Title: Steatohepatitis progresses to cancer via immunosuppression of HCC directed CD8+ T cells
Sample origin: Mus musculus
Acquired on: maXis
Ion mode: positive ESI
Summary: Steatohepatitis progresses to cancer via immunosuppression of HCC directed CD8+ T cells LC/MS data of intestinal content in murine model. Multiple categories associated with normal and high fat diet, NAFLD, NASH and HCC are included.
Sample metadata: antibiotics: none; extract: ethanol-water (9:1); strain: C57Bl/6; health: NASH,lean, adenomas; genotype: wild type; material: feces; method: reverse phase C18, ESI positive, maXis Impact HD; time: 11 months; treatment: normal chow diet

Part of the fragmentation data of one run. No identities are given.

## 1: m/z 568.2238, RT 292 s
227.092|33
317.014|38
355.257|50
373.269|34
393.209|378
394.212|98
411.217|649
412.222|169
429.231|367
430.230|96
447.241|198
448.243|127
449.244|32
465.249|95
469.250|32
470.233|32
492.192|44
509.185|130
527.198|722
528.199|101
530.198|35
543.198|37
545.135|33
545.207|1000
546.218|143
547.212|79
565.342|37
566.613|50

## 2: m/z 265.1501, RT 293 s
93.071|168
119.011|137
119.087|179
143.087|131
145.082|109
149.054|140
165.090|215
170.077|268
170.166|103
178.089|101
197.107|237
199.141|101
206.114|249
215.118|667
224.123|852
230.094|162
233.127|1000
236.130|173
242.135|573
245.139|142
251.137|324
253.812|117
253.851|103
254.099|162
254.143|771
255.099|109
256.078|103
263.146|503

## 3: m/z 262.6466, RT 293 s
109.101|144
159.123|139
160.119|154
161.124|279
162.057|130
169.198|192
176.075|240
177.866|139
178.080|154
193.031|144
201.042|163
202.134|178
206.115|414
211.075|250
215.109|562
217.049|202
224.125|1000
225.173|221
227.054|149
233.127|789
242.085|197
242.147|216
243.128|250
251.092|125
251.141|380
253.982|154
254.143|159
261.127|543

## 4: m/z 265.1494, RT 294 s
93.072|178
101.996|183
128.060|178
131.083|261
133.101|322
133.984|183
135.122|244
151.063|189
153.018|172
169.070|272
183.084|272
189.087|183
197.104|261
199.165|267
201.164|222
203.060|194
206.112|722
215.116|406
224.123|505
233.126|1000
237.078|250
242.130|422
250.128|183
251.113|183
251.142|367
254.142|950
263.148|583
265.147|289

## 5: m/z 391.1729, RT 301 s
109.099|151
117.069|113
145.100|148
159.122|169
161.132|215
172.120|140
193.124|140
197.130|169
199.144|166
221.038|113
257.123|110
259.090|151
273.185|122
277.104|483
278.106|140
292.126|483
311.185|122
321.209|137
337.245|224
353.245|174
355.262|529
356.265|355
366.671|113
371.238|131
373.271|1000
374.287|177
389.274|151
391.172|122

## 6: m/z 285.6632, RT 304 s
162.135|71
175.084|84
178.086|85
185.049|99
185.134|71
187.108|66
197.108|133
200.110|68
205.093|67
206.042|66
206.113|318
208.111|106
215.118|765
219.131|67
224.124|1000
231.092|68
233.127|455
242.135|401
243.141|111
245.142|71
251.138|240
257.247|79
260.145|512
263.147|148
269.104|193
272.153|311
274.153|474
283.160|223

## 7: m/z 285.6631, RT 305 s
113.058|77
166.080|75
184.093|80
187.085|75
196.091|136
203.056|75
203.098|146
206.113|422
207.062|88
211.137|81
215.118|911
216.124|69
218.127|69
224.123|1000
225.124|83
227.129|92
233.128|981
236.127|121
242.134|834
245.136|74
251.140|357
253.136|88
254.143|223
260.142|445
263.151|201
272.156|409
274.154|622
283.161|282

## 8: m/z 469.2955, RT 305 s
147.113|125
159.116|203
173.133|126
355.261|553
356.268|167
373.274|219
401.250|199
410.259|335
410.758|253
411.219|328
412.218|126
419.259|496
428.271|158
429.228|599
431.272|175
437.272|282
437.771|129
446.282|1000
446.780|443
447.238|833
448.240|275
448.782|283
449.284|161
457.786|650
458.289|273
465.254|680
466.254|273
467.313|215

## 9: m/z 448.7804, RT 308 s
91.061|220
109.067|190
124.086|175
133.099|465
149.021|170
159.117|460
337.249|295
348.901|175
355.259|700
356.275|270
365.211|195
373.274|300
392.249|205
401.246|370
410.256|935
411.219|375
412.258|200
413.213|200
414.220|180
419.262|380
428.270|430
428.745|205
429.228|705
431.211|190
435.248|505
437.270|440
446.535|205
447.249|1000

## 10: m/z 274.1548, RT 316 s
113.965|199
135.121|214
159.114|214
164.050|204
176.067|169
200.110|184
203.028|244
211.111|279
214.099|189
215.110|448
216.117|199
224.122|721
226.117|199
233.129|1000
241.121|274
241.768|214
242.130|403
245.138|279
251.140|577
252.111|219
253.875|194
254.139|557
260.144|592
262.087|239
263.152|920
264.128|279
272.155|602
274.152|577

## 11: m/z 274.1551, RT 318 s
81.069|307
113.965|438
137.052|431
172.008|241
195.065|234
195.135|219
196.139|285
202.103|226
206.113|540
212.124|234
214.094|657
215.114|219
223.105|606
224.125|1000
226.051|226
233.090|241
233.126|883
235.119|270
245.139|299
251.138|350
254.142|978
255.158|453
256.147|277
256.158|321
260.141|387
263.149|518
271.105|277
272.152|591

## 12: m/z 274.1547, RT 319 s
85.066|274
131.977|490
133.098|358
151.149|321
154.988|472
156.065|368
174.137|274
177.155|264
183.137|302
187.000|340
195.139|406
196.140|443
199.110|292
211.111|292
220.051|264
223.117|311
224.130|688
233.130|1000
234.107|349
238.130|302
238.995|302
243.913|528
255.162|396
255.858|340
260.150|264
263.144|509
271.999|274
272.143|415

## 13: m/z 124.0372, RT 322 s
80.050|51
124.038|1000

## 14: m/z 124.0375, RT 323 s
80.051|37
113.963|62
124.037|1000

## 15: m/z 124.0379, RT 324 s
80.034|48
80.050|48
101.131|54
124.037|1000

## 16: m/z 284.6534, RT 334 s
101.060|108
119.084|99
142.050|161
145.087|96
163.149|167
167.140|94
189.006|105
204.088|116
204.109|96
205.104|145
214.111|198
217.250|96
219.210|235
223.114|671
224.117|125
232.120|1000
235.122|125
245.035|99
249.077|136
250.131|164
251.133|110
253.136|218
257.245|173
262.142|195
262.262|130
266.251|159
271.149|99
273.151|261

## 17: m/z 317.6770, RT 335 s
135.116|477
149.097|336
162.061|312
165.092|336
172.074|289
179.006|258
192.118|281
201.019|227
202.071|234
209.093|242
211.954|227
223.116|258
227.138|234
239.142|281
245.118|258
248.140|375
256.143|234
262.154|227
265.144|359
271.104|391
274.143|328
276.151|266
282.275|375
286.172|242
296.170|312
304.162|641
306.174|258
306.676|1000

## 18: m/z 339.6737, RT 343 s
139.007|43
161.021|30
181.016|32
199.147|42
216.140|37
217.111|31
221.109|48
233.132|31
234.140|31
251.142|41
269.136|82
278.123|32
286.155|33
296.154|39
305.147|396
306.099|37
316.656|1000
316.883|30
317.161|367
317.664|118
328.164|338
328.668|157
329.167|106
329.666|47

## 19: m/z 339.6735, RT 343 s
105.074|60
111.079|63
149.075|60
166.163|67
172.078|58
175.148|70
182.087|63
186.083|79
198.107|70
204.029|74
212.000|72
213.044|79
225.136|104
251.050|79
251.137|84
256.145|67
275.161|65
278.182|86
279.159|81
305.146|216
306.829|63
309.143|60
315.281|65
316.658|1000
317.160|510
318.158|81
328.163|176
328.667|269

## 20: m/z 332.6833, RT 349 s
95.084|161
135.110|132
157.064|140
158.108|128
168.140|128
192.086|152
205.106|128
211.053|140
226.152|128
249.149|251
252.122|222
262.131|399
264.144|189
271.141|1000
272.147|230
279.232|243
280.152|564
284.255|202
289.151|202
292.131|152
298.121|152
299.164|136
301.179|156
301.200|165
309.661|280
321.175|543
321.676|317
330.683|263

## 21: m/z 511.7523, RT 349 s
124.996|180
127.108|103
152.016|139
161.130|133
164.117|192
173.129|153
175.144|115
184.070|109
191.178|97
199.148|121
208.130|97
215.179|115
221.131|150
247.156|112
261.021|133
279.036|136
282.147|103
283.149|118
316.119|103
381.310|124
407.280|124
412.190|100
425.063|150
440.171|112
491.235|118
500.247|1000
500.747|434
501.235|147

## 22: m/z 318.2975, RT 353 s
97.097|85
109.096|113
110.066|89
116.060|113
122.104|110
139.108|89
151.120|149
184.075|82
191.053|103
191.109|103
217.143|92
237.149|121
256.134|124
256.273|117
258.147|135
278.130|188
281.247|199
286.142|110
292.222|82
296.173|85
298.276|184
299.195|156
299.252|92
300.284|149
306.172|117
307.369|92
316.282|319
318.300|1000

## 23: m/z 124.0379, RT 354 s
84.953|45
96.043|55
115.959|39
117.957|24
124.037|1000

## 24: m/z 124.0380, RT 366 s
113.958|54
124.037|1000

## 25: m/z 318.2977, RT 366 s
97.066|115
107.081|101
182.990|101
202.115|98
211.197|122
219.108|122
223.047|98
236.145|118
242.143|132
247.129|118
248.160|169
257.154|118
276.866|101
277.174|115
282.281|263
291.141|132
296.192|105
298.187|162
299.279|128
303.683|155
304.168|95
306.181|162
307.194|162
308.690|122
309.665|112
316.207|108
316.278|318
318.297|1000

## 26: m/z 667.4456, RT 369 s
213.078|41
231.089|43
335.187|139
353.198|1000
354.204|171
371.209|715
372.209|99
667.447|513

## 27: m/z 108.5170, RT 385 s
77.999|1000
87.005|818
91.031|364
96.005|758

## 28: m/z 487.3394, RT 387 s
117.074|115
119.083|192
135.083|128
157.100|144
171.113|125
185.134|170
197.138|147
199.144|157
221.149|141
235.170|125
267.205|147
287.205|125
313.267|237
337.212|125
343.305|369
377.160|122
412.290|119
421.312|154
451.319|333
464.268|119
467.322|135
469.332|718
470.329|317
471.332|131
484.299|163
484.373|144
485.328|256
487.346|1000

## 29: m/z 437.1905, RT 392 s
85.087|64
95.087|64
123.118|74
137.099|69
138.064|71
149.124|74
157.102|64
203.178|94
221.189|66
227.182|94
229.193|66
272.212|77
281.214|87
297.242|181
298.158|64
309.146|82
339.217|99
358.279|71
358.672|94
365.188|79
366.238|115
390.176|66
401.142|107
417.296|84
421.332|69
434.338|66
435.306|161
437.190|1000

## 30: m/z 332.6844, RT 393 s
123.073|172
131.001|172
133.104|158
140.068|163
142.066|154
156.838|167
203.183|271
227.153|222
235.156|290
236.161|253
239.135|253
240.144|276
241.155|204
249.144|588
258.159|353
262.137|638
266.147|226
271.144|1000
272.146|276
279.149|271
280.149|552
289.151|204
291.144|348
292.163|163
298.155|190
312.168|421
321.175|281
331.081|172

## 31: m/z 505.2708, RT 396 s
79.058|58
93.068|57
129.067|89
132.079|67
133.102|74
141.074|57
143.087|94
159.118|62
162.021|215
163.025|67
163.145|81
169.103|115
179.046|356
184.069|58
203.068|58
231.139|81
295.151|60
301.181|58
327.234|65
342.225|94
417.297|64
422.318|60
485.328|311
486.317|70
487.339|124
502.296|107
503.355|79
505.271|1000

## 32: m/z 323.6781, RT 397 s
81.071|83
95.034|85
180.078|90
185.129|115
193.984|79
195.071|83
212.103|83
217.130|75
234.121|68
239.137|122
240.945|75
245.096|85
261.119|77
262.140|222
271.146|154
273.146|92
280.138|70
289.097|68
299.175|77
301.168|205
301.671|117
308.189|70
309.665|207
310.157|151
312.169|1000
312.683|168
313.169|173
321.679|75

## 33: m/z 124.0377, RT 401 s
123.054|195
123.082|53
124.040|1000
124.086|322
124.114|20

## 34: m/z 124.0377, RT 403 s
113.964|55
124.038|1000

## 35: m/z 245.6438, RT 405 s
85.071|323
109.097|283
119.089|303
130.046|263
133.098|323
134.053|475
134.103|232
141.001|242
145.097|242
150.131|576
154.890|556
155.011|374
159.111|283
179.172|232
183.997|242
184.091|424
186.092|242
189.037|364
193.097|232
197.048|313
200.075|404
207.144|344
211.146|364
225.137|384
227.848|242
234.131|1000
237.144|293
243.136|596

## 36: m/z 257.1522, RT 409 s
107.083|231
118.921|127
119.084|125
135.062|120
135.113|161
161.133|184
167.043|125
169.090|239
170.076|231
171.015|109
171.085|143
172.956|114
175.156|138
185.048|132
186.034|114
197.100|161
211.067|158
212.955|117
215.182|112
216.125|187
217.166|146
224.124|301
225.131|995
229.069|109
233.129|787
234.136|1000
237.139|556
246.144|667

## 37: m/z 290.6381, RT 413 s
95.083|263
104.108|1000
109.059|184
148.996|184
149.011|193
162.949|298
166.014|228
166.061|202
171.117|184
180.940|184
181.887|193
184.072|500
190.957|482
195.086|219
198.955|360
206.923|184
211.097|202
216.975|254
227.133|211
229.105|272
236.975|237
240.091|526
244.956|368
246.987|351
258.036|254
265.153|184
278.120|351
287.103|316

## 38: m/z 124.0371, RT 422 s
78.035|43
124.037|1000

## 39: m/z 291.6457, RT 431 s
86.096|124
104.103|255
112.990|209
118.918|141
120.935|76
125.000|346
135.919|100
136.929|179
154.944|64
162.944|331
166.062|126
167.951|69
179.070|84
180.959|107
181.024|352
184.071|1000
185.082|103
198.966|169
199.066|102
201.046|79
210.964|88
216.977|136
222.020|91
229.069|67
240.032|74
240.097|860
241.104|279
255.129|91

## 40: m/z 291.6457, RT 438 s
91.052|79
93.069|81
104.107|495
106.074|61
112.988|200
118.921|126
119.083|113
121.097|67
124.998|166
136.933|250
154.939|120
162.945|189
167.042|166
172.948|65
180.955|202
181.021|74
184.074|1000
185.075|104
192.956|116
210.965|235
216.958|63
228.975|189
229.984|70
240.096|118
244.021|92
254.880|94
254.996|78
283.144|135

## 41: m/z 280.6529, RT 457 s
81.068|96
86.093|94
95.072|89
104.103|185
118.916|152
124.999|345
136.929|325
149.129|99
154.941|228
166.062|178
167.041|99
172.954|107
184.073|305
185.077|96
214.177|107
221.223|102
228.978|96
231.967|89
238.088|91
240.051|135
240.097|1000
241.102|129
258.043|142
259.135|107
259.161|91
260.123|94
268.143|231
278.176|119

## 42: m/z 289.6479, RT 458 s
81.066|42
86.098|41
95.083|55
109.100|34
112.988|39
124.996|84
130.999|39
174.991|37
176.019|36
178.076|49
183.029|40
184.068|176
196.929|55
199.931|42
203.027|36
206.930|41
237.988|40
240.097|1000
241.102|93
251.984|36
256.004|110
258.001|38
265.255|47
269.006|36
272.970|86
274.140|53
280.136|44
288.143|93

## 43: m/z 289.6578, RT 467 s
104.105|360
109.100|186
115.111|143
125.000|221
145.999|163
165.002|213
170.912|186
175.968|151
181.028|178
184.071|690
187.929|167
199.020|174
208.931|155
213.939|143
216.938|147
227.019|186
228.978|182
232.963|151
240.097|1000
256.020|167
258.005|229
260.131|182
262.134|155
265.256|159
269.007|205
270.015|174
279.121|202
288.148|205

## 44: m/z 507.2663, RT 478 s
86.098|89
104.106|306
120.966|29
124.936|24
124.997|65
137.130|29
155.011|23
165.156|35
176.993|61
184.071|697
195.001|138
196.013|36
313.275|119
314.272|38
327.286|42
336.287|42
339.288|103
365.237|24
365.305|109
366.303|29
415.205|29
447.220|28
464.315|52
468.356|32
492.343|57
504.266|24
504.758|27
507.270|1000

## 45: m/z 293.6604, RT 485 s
95.074|273
96.090|318
133.094|295
136.933|443
144.933|364
151.112|284
162.937|284
162.953|295
163.141|420
174.951|375
180.962|477
184.073|1000
185.965|409
194.099|330
204.855|398
210.964|489
224.096|295
249.036|295
250.151|375
253.166|318
253.280|432
254.117|307
260.137|330
264.124|307
270.101|295
277.216|432
278.253|364
284.161|409

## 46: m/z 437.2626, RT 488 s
98.985|250
124.993|216
127.017|432
148.041|236
149.131|270
169.089|250
174.879|250
183.040|865
200.157|263
243.179|243
255.212|277
266.281|338
309.251|521
311.258|1000
312.253|439
337.249|277
355.264|277
356.262|250
358.297|230
359.286|412
362.279|223
373.270|351
379.159|230
384.295|236
386.218|311
419.316|453
420.318|318
421.158|230

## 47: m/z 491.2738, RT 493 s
98.984|13
136.931|16
155.008|24
176.992|82
184.073|44
192.956|16
195.001|51
211.002|19
220.007|17
228.977|11
248.018|44
249.013|15
251.027|115
308.936|12
318.313|29
319.319|18
322.312|23
336.328|15
343.300|11
353.301|106
354.306|20
364.975|21
368.145|28
399.226|43
476.315|30
477.226|15
488.272|24
491.274|1000

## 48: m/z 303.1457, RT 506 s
88.036|179
104.107|76
112.989|91
118.921|80
136.930|295
149.128|62
154.932|69
155.067|71
158.040|141
161.047|92
184.070|281
192.955|94
210.968|101
228.979|114
246.986|71
273.159|62
279.808|65
281.866|62
282.166|98
283.133|136
290.828|65
291.167|632
291.246|65
292.191|1000
292.693|257
293.193|89
299.673|400
300.170|130

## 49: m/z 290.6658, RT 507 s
85.103|609
97.993|717
105.108|522
109.100|478
119.927|587
123.051|500
154.940|630
154.991|696
162.944|543
180.957|848
183.211|478
184.071|522
184.948|500
191.915|457
206.925|500
211.970|652
228.941|739
234.068|478
237.906|500
237.990|826
240.095|696
247.243|500
252.125|587
258.003|761
269.146|630
270.939|478
282.021|609
282.165|1000

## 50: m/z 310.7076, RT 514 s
83.048|33
133.100|73
135.113|50
137.079|39
139.014|44
147.117|34
197.844|37
215.178|53
222.152|49
231.158|237
238.147|32
240.163|365
249.172|94
250.175|40
263.237|32
287.694|99
288.192|53
292.263|425
293.259|38
299.200|1000
299.699|277
300.202|107
301.189|37
308.203|128
308.703|36

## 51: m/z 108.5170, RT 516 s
82.995|571
86.005|971
87.004|600
96.009|1000
97.969|514
100.000|314
